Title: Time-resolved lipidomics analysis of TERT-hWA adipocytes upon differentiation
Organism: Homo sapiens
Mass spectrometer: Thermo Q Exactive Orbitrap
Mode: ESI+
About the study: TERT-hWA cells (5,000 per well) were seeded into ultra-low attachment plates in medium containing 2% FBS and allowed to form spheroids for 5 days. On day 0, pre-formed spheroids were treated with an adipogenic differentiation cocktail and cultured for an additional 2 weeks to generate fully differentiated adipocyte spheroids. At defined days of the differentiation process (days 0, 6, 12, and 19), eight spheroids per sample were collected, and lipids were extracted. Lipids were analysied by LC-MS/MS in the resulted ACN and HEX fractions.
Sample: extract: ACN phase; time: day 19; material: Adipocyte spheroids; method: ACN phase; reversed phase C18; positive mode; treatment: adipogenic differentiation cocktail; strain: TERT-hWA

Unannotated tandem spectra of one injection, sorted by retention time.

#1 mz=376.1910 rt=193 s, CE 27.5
65.979 21
65.980 116
67.024 9
90.952 8
97.008 35
164.921 48
204.000 9
222.880 26
257.883 8
332.296 10
376.192 999

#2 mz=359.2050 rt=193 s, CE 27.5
78.045 31
80.949 34
91.055 69
96.922 68
97.006 107
113.944 34
164.921 999
180.895 45
222.880 648
232.908 196
239.110 36
256.232 35

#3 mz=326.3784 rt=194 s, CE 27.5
54.082 13
59.050 21
66.024 135
80.949 22
97.007 47
98.985 271
117.091 17
159.042 74
164.921 19
174.993 56
183.102 16
235.052 16
251.048 13
257.279 14
277.925 14
326.379 999

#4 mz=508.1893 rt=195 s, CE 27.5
65.096 281
90.977 595
91.932 267
95.889 271
97.006 999
97.009 674
100.090 276
158.964 515
159.007 275
164.921 347
184.074 540
194.075 272
223.064 800
226.952 365
280.103 274
280.864 312
296.692 281
299.062 645

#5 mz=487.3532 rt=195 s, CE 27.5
81.071 36
97.007 41
121.102 43
135.117 33
147.998 20
164.921 26
272.297 29
315.338 38
346.334 999

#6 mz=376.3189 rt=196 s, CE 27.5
63.964 15
79.093 15
94.930 13
97.007 58
109.849 15
135.014 14
164.921 57
233.753 17
274.878 20
302.200 16
376.319 999

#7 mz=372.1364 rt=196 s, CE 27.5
60.082 95
65.992 247
65.994 999
90.977 472
91.058 501
97.008 245
97.105 95
98.985 361
114.074 101
127.933 93
138.858 103
174.993 225
241.770 106
251.000 128
283.264 95
300.201 108
305.784 88
327.079 244

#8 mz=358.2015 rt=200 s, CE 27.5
56.075 79
84.094 85
90.978 130
91.055 999
97.008 318
106.868 93
116.970 81
130.848 89
149.024 398
164.921 630
171.800 83
176.829 101
215.083 411
222.880 163
241.160 105
275.141 137
341.098 93
354.253 99

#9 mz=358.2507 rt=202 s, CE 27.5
84.040 69
87.018 69
91.055 812
97.007 342
149.024 405
164.921 999
185.038 68
209.082 84
215.084 334
222.880 635
232.909 215
351.028 84

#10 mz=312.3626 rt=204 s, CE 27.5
57.071 17
59.050 12
71.927 14
90.977 47
91.055 171
97.008 44
98.985 127
107.967 46
139.884 14
149.024 75
155.047 30
158.964 17
159.021 24
159.042 26
212.238 16
312.363 999

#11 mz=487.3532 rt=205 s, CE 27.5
62.061 180
81.071 21
97.007 35
155.011 48
198.053 24
272.297 39
315.340 71
346.334 999
487.360 27

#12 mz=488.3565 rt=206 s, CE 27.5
62.061 150
66.000 246
80.949 196
90.977 149
97.007 77
124.016 25
155.010 46
158.964 136
164.921 27
166.916 24
193.774 24
215.986 28
216.923 185
226.952 170
253.147 24
316.343 65
346.333 134
347.337 999

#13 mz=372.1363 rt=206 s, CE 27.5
74.097 300
90.977 434
91.058 337
97.006 494
97.008 654
98.985 892
119.105 324
138.105 264
139.886 254
174.993 858
199.017 271
248.881 263
249.057 265
251.000 376
327.079 999
351.750 304

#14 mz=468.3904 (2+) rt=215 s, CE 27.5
66.159 91
66.161 487
80.949 176
89.060 936
97.006 102
97.009 110
128.954 272
133.086 999
149.118 144
177.113 341
195.123 78
206.895 61
216.924 115
239.150 65
264.929 67
283.176 713
398.838 66
660.377 65

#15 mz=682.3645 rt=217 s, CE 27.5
66.041 657
78.017 51
80.948 57
97.006 194
145.994 64
216.923 279
226.952 144
247.755 69
284.837 60
493.733 70
522.477 66
525.182 315
581.245 999
637.308 402
644.419 72
650.032 68

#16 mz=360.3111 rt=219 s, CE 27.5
55.950 22
77.895 28
80.949 53
90.977 46
96.981 22
97.007 88
114.893 27
164.921 187
222.170 27
224.877 118
232.908 37
258.157 41
342.215 999

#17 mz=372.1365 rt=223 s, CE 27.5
50.068 69
51.064 74
65.981 999
82.888 68
90.977 348
97.005 83
97.008 267
97.903 70
98.985 368
107.967 117
127.166 70
164.921 82
174.993 233
231.768 87
251.001 101
276.105 87
305.997 86
327.079 301

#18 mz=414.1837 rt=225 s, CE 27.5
59.922 159
82.052 167
82.946 356
87.091 170
90.977 508
97.007 607
102.128 220
116.940 185
121.979 213
142.187 182
164.921 259
327.079 999
369.123 200

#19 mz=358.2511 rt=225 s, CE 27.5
57.071 97
91.055 999
97.007 366
145.058 70
149.024 499
159.021 134
164.921 877
209.081 139
215.084 473
222.880 617
232.909 245
256.995 94
269.147 86
271.147 91
275.141 117
288.698 75
322.387 77
333.184 84

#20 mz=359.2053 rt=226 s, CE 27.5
91.055 32
97.007 63
149.024 23
164.921 579
222.879 279
232.909 70
257.154 26
341.212 999

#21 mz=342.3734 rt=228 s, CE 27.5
65.993 24
65.995 68
80.949 80
90.977 39
95.086 8
97.006 10
97.009 12
147.998 7
158.964 8
164.921 27
193.240 7
216.923 10
226.861 8
231.229 9
298.794 8
301.141 9
306.851 9
342.374 999

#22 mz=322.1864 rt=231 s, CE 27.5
97.007 999
155.020 212
157.050 258
169.107 161
180.895 179
187.097 277

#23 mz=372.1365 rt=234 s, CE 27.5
62.985 208
78.883 282
80.949 320
82.946 338
90.977 841
91.058 332
97.007 701
97.009 289
98.985 836
107.968 240
174.993 999
284.964 244
306.032 271
327.079 684
335.228 316

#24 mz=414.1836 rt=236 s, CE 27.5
65.904 999
65.906 921
69.896 142
80.949 268
81.904 142
82.946 174
88.113 166
90.948 147
90.977 311
95.003 144
97.008 673
102.129 186
164.921 246
220.935 188
296.827 160
327.079 409
369.125 175
407.752 160

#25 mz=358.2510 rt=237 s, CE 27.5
91.055 633
97.008 162
115.862 48
149.024 325
159.021 82
164.921 999
172.006 62
175.015 52
215.083 284
222.879 473
232.908 144
261.162 57
275.141 90
277.878 55
288.224 55
358.248 75

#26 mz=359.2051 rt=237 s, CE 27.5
72.930 30
90.977 36
91.055 38
96.922 58
97.006 64
97.009 64
164.921 999
187.825 30
215.084 34
222.880 568
232.908 166
257.154 40
290.866 39
324.069 30
339.204 32
341.212 672
353.074 33
359.200 34

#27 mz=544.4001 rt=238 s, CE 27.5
57.071 497
97.006 70
179.143 46
257.081 75
285.149 88
309.186 48
313.144 180
323.202 97
341.211 291
365.248 58
369.207 594
379.264 145
397.274 216
407.259 47
425.270 999
453.337 94
463.321 64
481.332 669

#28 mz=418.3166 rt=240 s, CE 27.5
90.977 379
97.007 588
118.902 188
164.921 999
222.880 424
224.876 326
393.104 221
403.280 224

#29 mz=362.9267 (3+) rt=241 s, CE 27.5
80.949 50
89.060 21
90.977 881
97.006 21
133.086 28
149.024 48
158.964 999
164.921 64
226.952 258
251.047 203
294.879 102
311.105 35

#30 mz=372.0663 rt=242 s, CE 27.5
65.996 999
82.946 123
90.977 95
97.007 313
98.985 182
107.967 103
174.992 161
197.947 82
197.979 103
224.235 96
327.079 176
355.786 82

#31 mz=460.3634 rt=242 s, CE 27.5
55.898 55
73.029 56
74.097 999
80.949 105
97.005 129
97.009 218
100.115 55
120.004 115
160.034 57
162.043 59
162.050 64
176.992 58
202.259 62
203.761 58
207.264 56
259.265 63
311.075 68
341.016 59

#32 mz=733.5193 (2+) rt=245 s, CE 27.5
105.310 52
117.091 162
131.071 67
133.086 999
149.118 72
175.097 72
177.113 471
184.074 92
199.126 96
221.138 68
226.952 61
249.010 58
283.176 65
696.697 54
760.253 64
868.796 55
942.378 63
1451.153 55

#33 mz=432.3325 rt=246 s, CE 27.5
89.061 382
90.977 766
97.005 635
97.009 865
97.918 312
109.046 400
158.965 720
242.973 334
293.710 395
306.853 999
327.850 352
429.973 339

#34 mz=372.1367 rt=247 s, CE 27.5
82.946 328
90.977 944
91.058 248
97.008 848
98.985 999
106.933 236
131.151 241
174.993 973
187.882 246
248.240 323
327.079 735
340.884 266

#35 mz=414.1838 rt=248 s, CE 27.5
66.011 999
66.013 716
79.939 127
88.113 187
90.977 416
97.008 504
102.128 437
144.911 158
157.971 140
164.920 164
186.016 145
207.152 139
220.935 235
327.079 542
352.094 144

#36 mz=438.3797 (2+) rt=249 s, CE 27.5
66.315 111
66.317 113
71.086 41
80.949 53
89.060 659
90.977 71
107.071 72
107.967 47
133.086 921
149.118 68
151.097 99
164.921 120
177.113 159
195.123 74
216.923 64
234.904 45
239.149 999
266.285 73

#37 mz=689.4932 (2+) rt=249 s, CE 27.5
97.007 67
97.102 50
102.068 34
111.117 34
117.091 136
124.081 68
131.071 82
133.086 999
134.090 55
135.102 35
149.118 60
175.097 60
177.113 367
199.125 42
221.139 98
265.165 44
283.175 34
1227.257 32

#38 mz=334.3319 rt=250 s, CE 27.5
57.071 780
63.010 366
71.086 483
73.029 557
73.995 300
80.949 999
85.102 578
87.045 651
97.006 860
107.847 317
122.119 371
129.145 304
164.921 525
167.894 322
218.160 312
278.939 329
291.757 300
326.314 324

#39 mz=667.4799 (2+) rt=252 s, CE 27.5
97.006 44
97.009 27
97.102 64
111.117 28
117.092 166
124.081 50
131.071 85
133.086 999
149.118 103
159.102 31
164.104 27
175.097 48
177.112 415
199.126 40
221.139 80
283.175 25
313.312 45
1054.344 28

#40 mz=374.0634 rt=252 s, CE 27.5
55.042 93
57.071 183
66.000 236
66.002 999
90.977 197
97.006 223
98.985 305
121.029 169
164.921 144
174.992 156
176.990 151
177.091 291
220.936 130
245.118 727
277.994 104
301.180 814
306.852 144
372.246 100

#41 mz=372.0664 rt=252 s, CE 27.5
82.946 276
90.977 234
91.058 272
97.008 561
98.985 999
100.981 241
132.106 225
159.042 227
173.172 227
174.993 667
251.002 202
291.864 211
295.853 217
306.075 218
327.079 573

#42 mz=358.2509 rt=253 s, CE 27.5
90.094 71
91.055 918
97.007 493
141.887 67
149.024 579
156.814 66
159.021 110
164.921 999
192.089 67
215.084 413
222.880 684
229.152 102
232.909 158
275.142 146
280.749 79

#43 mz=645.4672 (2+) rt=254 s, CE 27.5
89.060 822
97.007 67
97.102 55
102.068 37
111.117 55
117.091 137
124.081 51
131.071 65
133.086 999
149.118 118
155.099 35
161.118 39
175.097 45
177.113 355
199.126 33
221.139 91
327.202 39
373.213 76

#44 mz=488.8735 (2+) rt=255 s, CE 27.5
80.949 417
90.977 404
97.006 138
158.964 519
194.757 27
198.957 51
216.923 999
217.680 28
226.952 838
234.969 37
274.962 29
292.864 34
294.879 35
342.189 32
352.838 41
362.866 33
463.267 30
552.085 35

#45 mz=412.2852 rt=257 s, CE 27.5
57.071 201
80.949 656
82.946 321
90.977 406
97.006 405
97.009 244
147.998 115
158.964 135
208.891 116
216.923 269
218.920 354
255.102 111
293.155 134
297.078 102
328.082 220
349.217 503
365.102 113
367.227 999

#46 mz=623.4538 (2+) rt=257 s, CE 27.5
87.045 220
89.060 999
97.007 99
97.102 60
102.068 59
107.071 43
117.091 167
121.123 48
131.071 41
133.086 965
149.118 117
155.100 52
161.118 36
177.113 442
199.125 93
221.139 121
239.150 41
283.176 58

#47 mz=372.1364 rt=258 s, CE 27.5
90.977 930
97.007 835
98.985 999
144.891 263
154.828 282
159.042 340
174.993 846
251.001 302
258.033 282
263.109 282
321.027 287
327.079 439

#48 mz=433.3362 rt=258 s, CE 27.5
66.974 248
82.946 411
89.057 299
90.977 999
97.006 697
97.061 304
143.096 275
158.965 442
164.921 515
181.137 228
293.941 306
306.852 493
356.855 302
407.772 306

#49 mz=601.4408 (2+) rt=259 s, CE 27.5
85.102 144
87.045 183
89.060 999
97.007 78
97.102 43
102.068 79
107.071 41
111.117 35
117.092 127
131.071 52
133.086 949
134.090 37
149.118 104
155.099 55
175.097 54
177.113 404
199.126 75
221.139 102

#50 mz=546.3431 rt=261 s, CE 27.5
57.071 577
80.949 458
90.977 225
97.006 251
97.009 114
139.023 119
146.982 520
158.965 250
173.060 253
206.894 149
216.923 711
226.952 272
229.123 999
341.305 204
399.182 128
455.244 632
487.281 222
511.307 183

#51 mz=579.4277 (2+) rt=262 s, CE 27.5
80.055 69
85.102 164
87.045 170
89.060 999
97.102 51
102.068 51
107.071 61
117.092 117
124.081 54
131.071 66
133.086 924
146.094 54
149.117 161
155.099 78
177.113 300
199.126 52
221.139 96
283.176 41

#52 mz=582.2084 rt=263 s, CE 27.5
51.957 103
60.056 98
66.076 326
66.078 999
97.006 211
97.009 204
99.968 110
102.084 95
453.802 123

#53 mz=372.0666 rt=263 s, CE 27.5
66.048 999
82.946 130
88.076 85
90.977 196
91.058 336
92.057 98
97.007 362
97.096 88
98.985 496
159.042 155
174.993 338
251.001 117
286.011 100
304.155 114
327.078 265
333.990 96
346.068 95
351.806 107

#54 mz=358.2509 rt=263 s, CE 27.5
50.910 56
90.978 73
91.055 979
96.922 71
97.008 142
101.121 57
106.926 64
116.850 54
143.127 63
149.024 512
164.921 999
215.083 494
222.879 507
232.908 151
275.141 185
353.100 67

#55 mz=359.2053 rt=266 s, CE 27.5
72.020 28
80.949 38
82.007 31
85.089 26
91.055 73
92.058 40
96.923 42
97.007 98
135.860 27
142.911 29
143.011 37
149.024 29
163.940 36
164.921 999
222.880 604
232.908 140
290.867 38
341.212 209

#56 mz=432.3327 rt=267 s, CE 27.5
65.083 77
80.949 123
90.977 633
97.006 125
97.009 175
106.980 73
113.059 69
133.086 109
158.965 504
159.968 130
164.921 153
177.113 77
177.122 78
226.952 122
244.722 79
306.852 999
356.438 113

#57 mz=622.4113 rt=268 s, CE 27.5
57.071 53
59.035 64
88.880 54
97.007 299
229.797 67
232.909 58
300.896 46
382.095 57
426.151 52
430.420 55
430.731 58
431.108 56
447.318 50
475.249 496
522.360 66
531.312 999
589.613 57
592.491 55

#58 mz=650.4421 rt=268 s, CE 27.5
59.034 49
69.898 31
72.986 30
74.002 34
86.097 40
97.008 100
101.946 38
184.074 606
189.053 42
193.114 33
475.250 467
531.312 999
562.374 165
606.360 105
625.036 47
632.338 95

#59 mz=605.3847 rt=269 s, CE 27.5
57.071 49
59.050 37
66.011 361
66.013 100
90.977 38
97.009 80
128.954 72
160.135 39
209.884 36
223.741 34
229.745 34
322.842 42
346.892 40
419.187 127
424.838 38
439.683 39
475.249 999
531.312 782

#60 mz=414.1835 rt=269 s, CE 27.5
78.919 201
80.949 325
88.113 269
90.977 548
97.006 378
97.009 455
102.128 443
102.981 213
108.109 198
162.014 222
182.837 203
191.892 205
208.928 211
301.142 305
302.145 511
327.079 999
383.469 243
399.869 218

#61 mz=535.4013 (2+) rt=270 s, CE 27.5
85.102 131
87.045 173
89.060 999
97.008 92
97.102 62
102.068 72
107.071 69
117.091 61
124.081 69
131.071 57
133.086 895
146.094 55
149.118 162
155.099 70
177.113 359
199.126 84
221.139 89
283.175 63

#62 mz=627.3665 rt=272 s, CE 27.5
80.008 243
82.946 262
97.006 839
111.912 217
158.965 267
164.920 237
196.783 225
217.991 230
218.920 277
226.952 496
262.204 223
284.268 396
330.212 250
477.741 277
530.877 304
549.669 265
583.375 999
627.368 354

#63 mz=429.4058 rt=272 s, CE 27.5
62.056 173
80.949 258
90.977 265
97.007 666
121.103 218
189.017 191
209.185 176
236.235 205
301.143 310
321.316 522
338.342 999
406.232 235
417.069 237

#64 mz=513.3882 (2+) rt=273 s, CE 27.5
71.086 146
80.055 71
85.102 175
87.045 124
89.060 999
97.008 60
102.068 80
117.091 60
124.081 68
133.086 820
134.090 65
149.118 96
155.099 59
177.113 402
199.126 60
221.139 127
283.176 61
327.202 59

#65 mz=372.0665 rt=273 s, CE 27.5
71.881 245
80.042 245
82.945 287
90.977 613
91.058 525
97.008 999
98.985 983
107.967 327
133.105 356
147.065 355
162.983 283
174.993 674
178.085 247
187.018 279
308.841 245
319.229 303
327.079 428
345.959 278

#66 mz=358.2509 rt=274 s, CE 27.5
57.071 78
59.050 77
83.886 65
91.055 999
96.923 91
97.008 294
149.024 549
159.021 103
164.921 996
215.084 431
222.879 727
232.908 254
275.140 119
341.095 98

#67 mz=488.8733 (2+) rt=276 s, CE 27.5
80.949 444
84.009 33
90.977 413
97.008 146
128.659 32
147.517 33
158.964 487
167.107 38
189.961 44
198.957 66
216.923 999
226.952 866
232.197 36
238.231 32
294.879 98
377.525 40
444.520 38
824.097 49

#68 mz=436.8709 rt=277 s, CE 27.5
57.071 182
71.086 311
72.090 62
89.061 32
96.923 67
97.008 44
149.024 999
150.022 25
150.027 166
164.921 490
167.034 334
168.037 83
191.071 178
192.074 31
209.082 217
210.085 70
232.908 669
300.896 91

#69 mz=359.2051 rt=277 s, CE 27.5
58.958 32
62.983 34
80.949 45
81.083 34
90.977 31
91.055 75
96.922 59
97.008 105
102.959 33
108.071 31
152.988 33
164.921 999
222.880 601
232.908 201
341.212 105

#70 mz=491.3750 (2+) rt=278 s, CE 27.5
71.086 227
73.066 84
80.055 53
85.102 167
87.045 101
89.060 999
97.007 61
102.068 83
107.071 70
117.092 67
124.081 58
133.086 877
149.118 120
155.100 67
177.113 381
199.126 77
221.139 87
283.175 58

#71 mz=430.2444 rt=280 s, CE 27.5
65.099 84
80.949 243
82.945 92
83.994 80
90.977 763
97.006 190
136.852 90
158.964 964
226.952 404
240.823 94
262.821 81
296.220 83
301.870 92
309.732 86
311.295 999
330.682 97
339.346 97
372.137 101

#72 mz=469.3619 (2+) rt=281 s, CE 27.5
66.167 262
71.086 238
73.066 50
85.102 148
87.045 92
89.060 999
102.068 59
107.071 62
117.091 96
128.954 153
131.071 58
133.086 955
134.089 62
149.118 116
177.113 424
199.126 94
221.139 101
283.176 61

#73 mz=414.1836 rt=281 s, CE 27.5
68.022 49
80.949 63
90.977 126
97.006 112
97.009 81
102.128 103
116.861 47
164.921 65
171.006 191
172.009 82
189.016 369
190.019 109
215.986 49
220.935 52
301.142 429
302.145 999
327.078 203
389.005 57

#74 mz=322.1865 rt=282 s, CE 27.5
58.947 292
59.050 342
89.060 475
97.008 999
161.862 302
173.016 346
187.097 567
243.196 311
322.184 308
